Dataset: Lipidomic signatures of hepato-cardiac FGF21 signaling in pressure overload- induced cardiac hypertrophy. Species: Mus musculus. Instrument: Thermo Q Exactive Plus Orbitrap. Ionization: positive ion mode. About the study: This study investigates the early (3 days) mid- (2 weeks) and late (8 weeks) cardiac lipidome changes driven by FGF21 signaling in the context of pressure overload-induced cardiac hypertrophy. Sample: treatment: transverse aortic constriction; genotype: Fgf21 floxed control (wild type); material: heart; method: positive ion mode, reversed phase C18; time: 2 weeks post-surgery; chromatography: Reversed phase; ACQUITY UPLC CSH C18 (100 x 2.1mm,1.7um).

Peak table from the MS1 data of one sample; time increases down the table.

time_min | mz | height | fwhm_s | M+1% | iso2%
8.70 | 186.849 | 1.8e5 | 13 | - | -
8.70 | 186.973 | 1.6e5 | 9 | - | -
8.70 | 199.191 | 1.2e5 | 5 | - | -
8.70 | 300.201 | 1.2e5 | 5 | - | -
8.72 | 605.550 | 5.5e5 | 13 | 40 | -
8.72 | 164.143 | 3.9e5 | 31 | - | -
8.72 | 304.299 | 3.8e5 | 40 | - | -
8.72 | 1434.087 | 3.6e5 | 9 | 107 | 53
8.72 | 186.851 | 3.5e5 | 7 | - | -
8.72 | 1491.182 | 3.2e5 | 8 | 59 | -
8.72 | 798.538 | 3.1e5 | 11 | - | -
8.72 | 194.117 | 2.6e5 | 36 | - | -
8.72 | 199.075 | 2.3e5 | 20 | - | -
8.72 | 150.127 | 2.2e5 | 34 | - | -
8.72 | 186.980 | 1.6e5 | 10 | - | -
8.72 | 228.232 | 1.3e5 | 14 | - | -
8.73 | 730.575 | 2.5e5 | 11 | - | -
8.73 | 438.378 | 1.3e5 | 9 | - | -
8.75 | 318.190 | 1.2e5 | 13 | - | -
8.78 | 861.703 | 2.7e5 | 17 | - | -
8.78 | 840.555 | 2.5e5 | 18 | - | -
8.78 | 844.079 | 2.4e5 | 12 | - | -
8.78 | 714.165 | 2.3e5 | 9 | - | -
8.78 | 419.315 | 1.5e5 | 18 | - | -
8.78 | 388.253 | 1.4e5 | 14 | - | -
8.80 | 535.876 | 2.6e5 | 9 | - | -
8.80 | 799.542 | 2.3e5 | 10 | - | -
8.80 | 658.542 | 1.9e5 | 15 | - | -
8.80 | 478.292 | 1.7e5 | 16 | - | -
8.80 | 362.368 | 1.4e5 | 18 | - | -
8.82 | 758.611 | 1.4e6 | 7 | - | -
8.82 | 759.896 | 5.6e5 | 12 | 61 | -
8.82 | 528.410 | 2.0e5 | 24 | - | -
8.82 | 190.521 | 1.9e5 | 7 | - | -
8.82 | 190.019 | 1.3e5 | 12 | - | -
8.83 | 706.575 | 1.4e6 | 13 | 52 | -
8.83 | 761.276 | 4.4e5 | 16 | - | -
8.83 | 761.166 | 2.6e5 | 9 | - | -
8.83 | 563.056 | 2.5e5 | 9 | 77 | -
8.83 | 717.525 | 2.2e5 | 11 | - | -
